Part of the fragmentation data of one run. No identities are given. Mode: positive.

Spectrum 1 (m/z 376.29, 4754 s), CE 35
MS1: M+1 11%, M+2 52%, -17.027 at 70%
HIGH [50-100%]: 341.280 359.147. MID [10-50%]: 213.139 225.007 327.147 358.215. LOW [0-10%]: 179.071 181.164 191.131 197.017 199.883 217.087 231.200 237.261 242.238 242.969 269.164 271.266 273.278 282.117 285.155 306.322 309.360 310.242 314.014 322.817 330.127 331.402 334.303 335.196 345.366 362.156.

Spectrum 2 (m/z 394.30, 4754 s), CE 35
HIGH [50-100%]: 297.264 327.227 376.397. MID [10-50%]: 202.992 215.087 219.026 243.213 256.998 280.284 282.318 284.976 322.345 323.256 331.123 347.893 361.085 362.930 373.946 374.954 380.167. LOW [0-10%]: 278.131.

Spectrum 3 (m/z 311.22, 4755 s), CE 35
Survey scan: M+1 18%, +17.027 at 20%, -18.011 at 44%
HIGH [50-100%]: 293.180. MID [10-50%]: 275.204. LOW [0-10%]: 189.037 209.041 211.057 252.888 257.080 269.251 269.918.

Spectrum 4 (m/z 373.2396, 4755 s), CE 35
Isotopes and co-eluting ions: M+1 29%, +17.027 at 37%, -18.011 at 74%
HIGH [50-100%]: 283.338. MID [10-50%]: 284.333 343.127 355.228 358.196. LOW [0-10%]: 197.215 229.143 243.011 279.298 281.248 325.148 327.257 337.263 340.081 359.137 363.738 364.743.

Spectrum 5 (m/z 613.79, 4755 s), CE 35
HIGH [50-100%]: 595.330 596.446. MID [10-50%]: 277.199 330.249 421.084 468.837 520.468 523.784 525.329 542.555 549.408 554.253 570.077 578.287 597.463 605.074 608.665. LOW [0-10%]: 265.308 283.130 299.300 385.053 388.318 442.134 451.226 471.037 497.363 513.476 576.873 585.145.

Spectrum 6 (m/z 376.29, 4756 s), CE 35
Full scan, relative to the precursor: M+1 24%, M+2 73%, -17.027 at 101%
HIGH [50-100%]: 327.081 341.249 358.147. MID [10-50%]: 190.941 218.996 251.023 268.928 277.266 309.264 313.187 329.357 344.291 345.020 358.983. LOW [0-10%]: 122.997 132.982 141.164 151.030 152.926 199.161 203.159 205.000 208.887 249.060 271.224 274.111 285.780 287.304 304.358 316.120 316.776 319.954 330.310 331.011 334.766 371.929.

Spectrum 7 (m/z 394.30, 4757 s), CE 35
HIGH [50-100%]: 323.318 345.363 376.285. MID [10-50%]: 200.133 207.054 235.094 239.123 246.911 288.135 291.203 293.980 306.775 310.358 336.129 341.349 359.216 380.117. LOW [0-10%]: 163.146 165.021 271.046 286.846 295.696 326.842 349.305.

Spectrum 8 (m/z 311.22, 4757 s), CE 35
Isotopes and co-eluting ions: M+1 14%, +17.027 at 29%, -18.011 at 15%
HIGH [50-100%]: 293.132. MID [10-50%]: 275.309. LOW [0-10%]: 169.035 181.127 185.068 195.023 209.015 213.160 221.258 225.177 239.162 241.212 251.233 253.248 257.167 265.209.

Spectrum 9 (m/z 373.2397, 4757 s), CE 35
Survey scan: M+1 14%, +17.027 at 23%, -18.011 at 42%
HIGH [50-100%]: 283.305 355.313 358.150. MID [10-50%]: 343.255. LOW [0-10%]: 106.940 161.123 175.002 187.223 197.130 211.244 214.892 228.857 259.090 261.080 284.337 287.289 312.934 325.269 331.864 337.209 356.392 357.342 359.204.

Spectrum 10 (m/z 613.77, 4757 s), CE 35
HIGH [50-100%]: 595.228 596.227. MID [10-50%]: 384.198 395.101 429.493 442.276 467.492 485.077 487.380 556.758 559.175 566.283 566.907 578.375. LOW [0-10%]: 445.091 462.684 517.767 541.282 571.664 579.700.

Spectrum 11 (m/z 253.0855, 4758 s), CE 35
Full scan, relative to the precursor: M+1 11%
HIGH [50-100%]: 150.996 235.237. MID [10-50%]: 197.119 211.180 217.079 225.170 238.001. LOW [0-10%]: 108.976 122.901 128.963 141.146 147.129 151.817 152.888 155.032 164.946 167.158 169.118 171.038 175.145 182.952 189.052 192.936 198.157 199.246 207.153 212.078 214.159 239.299.

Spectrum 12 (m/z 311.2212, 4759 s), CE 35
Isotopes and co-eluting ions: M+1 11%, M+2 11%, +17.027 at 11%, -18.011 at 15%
HIGH [50-100%]: 293.250. MID [10-50%]: 275.193. LOW [0-10%]: 162.918 178.785 181.205 185.122 195.104 197.027 211.172 237.070 253.211 264.201 270.049 283.253.

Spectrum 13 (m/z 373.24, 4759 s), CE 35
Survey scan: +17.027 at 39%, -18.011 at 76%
HIGH [50-100%]: 283.303 358.066. MID [10-50%]: 284.305 343.158 355.259 359.237. LOW [0-10%]: 173.033 187.162 201.946 211.023 259.248 265.267 279.148 289.079 292.328 296.067 309.943 312.044 312.887 326.942 344.252.

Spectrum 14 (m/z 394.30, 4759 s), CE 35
HIGH [50-100%]: 376.249 377.278. MID [10-50%]: 199.107 229.123 312.681 341.271 345.176 349.101 359.020 372.435. LOW [0-10%]: 159.207 179.189 193.096 224.137 225.204 268.848 271.080 281.845 292.332 295.358 307.197 324.206 327.108 348.017 353.351 358.341 363.030 363.829 365.076.

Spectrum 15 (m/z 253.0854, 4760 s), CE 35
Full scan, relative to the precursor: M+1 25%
HIGH [50-100%]: 150.940 235.204. MID [10-50%]: 197.159 206.922 217.103. LOW [0-10%]: 95.083 106.978 126.868 134.995 169.112 175.195 178.159 181.833 183.183 187.075 195.080 198.988 222.985 224.172 224.920 238.088 240.161 244.055.

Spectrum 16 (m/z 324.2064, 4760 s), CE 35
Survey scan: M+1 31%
HIGH [50-100%]: 268.134. LOW [0-10%]: 212.162 306.269.

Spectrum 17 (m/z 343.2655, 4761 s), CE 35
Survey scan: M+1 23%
HIGH [50-100%]: 326.301. MID [10-50%]: 313.251. LOW [0-10%]: 269.331 295.286 309.233 325.288 327.186.

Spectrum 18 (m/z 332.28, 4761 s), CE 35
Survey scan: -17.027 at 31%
HIGH [50-100%]: 300.986 314.363. MID [10-50%]: 123.031 184.935 206.910 226.853 234.262 236.014 237.160 253.169 271.977 278.002 285.261 288.286 296.723 315.187 316.368 318.209. LOW [0-10%]: 239.172 249.095 254.716.

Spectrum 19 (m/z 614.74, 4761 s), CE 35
HIGH [50-100%]: 323.155 388.071 443.293 568.727 596.351 597.508. MID [10-50%]: 229.269 283.287 304.380 316.283 378.333 397.386 415.678 419.236 463.134 504.333 508.086 515.414 526.560 538.957 547.139 565.008 567.705 570.731 573.404 578.238 579.083 582.664 587.390. LOW [0-10%]: 176.974 481.020 551.455 569.996.

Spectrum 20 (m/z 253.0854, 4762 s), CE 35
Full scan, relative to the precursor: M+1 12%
HIGH [50-100%]: 235.142. MID [10-50%]: 150.962 191.132 195.190 210.784 217.037 224.941. LOW [0-10%]: 97.063 120.992 122.941 124.909 129.169 155.168 157.116 168.197 168.967 182.098 185.061 199.141 207.191 238.017.

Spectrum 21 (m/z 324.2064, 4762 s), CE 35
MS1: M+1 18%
HIGH [50-100%]: 268.225.

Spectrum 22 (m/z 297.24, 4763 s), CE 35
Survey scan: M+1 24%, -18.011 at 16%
HIGH [50-100%]: 279.171. MID [10-50%]: 261.151. LOW [0-10%]: 197.030 243.125 255.228.

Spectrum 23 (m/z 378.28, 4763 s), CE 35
HIGH [50-100%]: 360.342. MID [10-50%]: 112.875 155.046 288.711 295.225 329.032 337.103 343.175 347.281 350.228 361.131 369.855. LOW [0-10%]: 118.893 141.018 144.982 146.831 151.025 156.904 164.942 169.011 181.078 186.990 207.245 211.221 219.197 228.158 243.054 250.044 273.069 275.129 294.303 314.979 316.058 332.081 334.355 345.415.

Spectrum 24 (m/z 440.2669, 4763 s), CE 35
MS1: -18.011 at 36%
HIGH [50-100%]: 422.344. MID [10-50%]: 277.076 303.225 347.356 353.218 367.451 369.178 377.240 405.088. LOW [0-10%]: 126.982 131.915 146.998 218.051 235.077 253.108 261.264 310.855 335.776 338.224 354.395 358.192 366.102 382.023 387.147 388.943 400.153 403.937 423.369.

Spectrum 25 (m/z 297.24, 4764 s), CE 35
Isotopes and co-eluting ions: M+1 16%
HIGH [50-100%]: 279.179. MID [10-50%]: 243.070. LOW [0-10%]: 209.252 219.234 225.113 239.238 261.143.

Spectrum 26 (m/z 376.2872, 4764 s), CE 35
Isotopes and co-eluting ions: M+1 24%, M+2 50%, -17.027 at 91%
HIGH [50-100%]: 343.003 360.208 361.047. MID [10-50%]: 145.131 180.980 193.160 241.259 289.104 290.288 311.676 333.896 342.070 347.028. LOW [0-10%]: 137.089 162.868 222.003 325.036 329.386 350.361.

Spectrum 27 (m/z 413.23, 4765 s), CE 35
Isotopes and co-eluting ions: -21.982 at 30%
HIGH [50-100%]: 395.353. MID [10-50%]: 241.239 243.120 264.965 275.329 293.285 319.329 377.778 396.161. LOW [0-10%]: 198.961 201.202 216.176 227.152 229.252 235.149 240.100 247.038 249.139 251.117 254.148 268.996 271.076 277.264 283.355 285.240 294.916 310.973 325.331 326.047 327.356 339.984 343.205 354.253 355.177 381.285.

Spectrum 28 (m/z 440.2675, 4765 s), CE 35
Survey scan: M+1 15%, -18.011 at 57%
HIGH [50-100%]: 422.086. MID [10-50%]: 310.303 353.267 422.780. LOW [0-10%]: 196.820 213.212 241.018 243.107 253.190 265.047 266.875 282.793 328.079 338.683 366.324 370.758 378.270 386.435 390.366 394.283 398.070 403.727.

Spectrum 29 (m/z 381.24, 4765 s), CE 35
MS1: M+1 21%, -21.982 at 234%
HIGH [50-100%]: 363.394. MID [10-50%]: 362.734. LOW [0-10%]: 290.075 291.177 293.100 319.118 345.320 366.402 371.941.

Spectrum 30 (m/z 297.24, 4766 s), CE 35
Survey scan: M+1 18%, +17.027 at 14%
HIGH [50-100%]: 279.197. LOW [0-10%]: 147.158 225.215 241.291 242.916 261.218.

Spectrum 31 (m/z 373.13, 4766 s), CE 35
HIGH [50-100%]: 358.136. MID [10-50%]: 343.085. LOW [0-10%]: 279.240 281.205 284.349 312.229 324.960 344.259 355.203 359.275.

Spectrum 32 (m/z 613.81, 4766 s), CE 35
HIGH [50-100%]: 541.780 595.329. MID [10-50%]: 313.270 379.365 479.468 492.367 578.443 596.731 597.497. LOW [0-10%]: 475.329.

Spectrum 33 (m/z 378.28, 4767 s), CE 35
HIGH [50-100%]: 360.148 361.168. MID [10-50%]: 131.019 137.094 173.113 175.017 207.199 213.053 289.222 315.047 318.245 328.285 329.239 342.904. LOW [0-10%]: 112.998 114.907 123.134 124.993 133.052 138.942 141.090 146.943 167.171 191.089 208.900 228.144 235.215 277.346 293.330 311.368 324.230 325.059 335.186 337.103 346.822 369.907.

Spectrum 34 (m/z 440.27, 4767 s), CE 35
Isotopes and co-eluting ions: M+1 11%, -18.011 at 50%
HIGH [50-100%]: 394.260 422.337. MID [10-50%]: 253.299 313.164 352.345 387.060 397.431 399.376 409.285 421.695 423.089. LOW [0-10%]: 134.085 182.106 189.000 198.071 213.127 243.163 270.093 273.090 311.243 327.782 354.255 365.663 394.914 412.429.

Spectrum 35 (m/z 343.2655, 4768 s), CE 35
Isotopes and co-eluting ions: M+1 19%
HIGH [50-100%]: 325.303.

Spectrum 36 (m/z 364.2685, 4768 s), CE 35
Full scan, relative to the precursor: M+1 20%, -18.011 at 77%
HIGH [50-100%]: 346.012. MID [10-50%]: 142.931 148.900 159.069 195.234 264.309 273.924 297.061 305.254 328.184 333.789. LOW [0-10%]: 119.105 123.089 126.952 135.044 150.855 177.069 185.020 188.994 202.067 237.286 239.178 288.289 300.364 317.867 328.969 333.052 342.337 347.187 350.731 355.968.

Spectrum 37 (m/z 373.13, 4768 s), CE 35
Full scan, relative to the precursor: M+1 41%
HIGH [50-100%]: 358.113. MID [10-50%]: 283.294 343.077. LOW [0-10%]: 279.235 312.185 325.260 355.339 359.243.

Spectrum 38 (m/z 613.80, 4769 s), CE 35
HIGH [50-100%]: 596.409. MID [10-50%]: 243.233 367.309 375.394 442.070 452.267 457.104 497.095 524.336 532.492 552.299 567.607 571.389 577.015 595.420. LOW [0-10%]: 455.179 507.216 513.193 547.200 578.190.

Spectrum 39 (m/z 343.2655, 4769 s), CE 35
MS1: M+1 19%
HIGH [50-100%]: 326.186. MID [10-50%]: 313.228. LOW [0-10%]: 295.244 327.050.

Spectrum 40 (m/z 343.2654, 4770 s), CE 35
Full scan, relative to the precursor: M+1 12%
HIGH [50-100%]: 325.353. LOW [0-10%]: 307.217.

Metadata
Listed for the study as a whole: food metagenome, blank sample
Instrument: LTQ-FT (Thermo Fisher Scientific)
Run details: food: Lactic acid bacteria beverages; organism: food metagenome
Study: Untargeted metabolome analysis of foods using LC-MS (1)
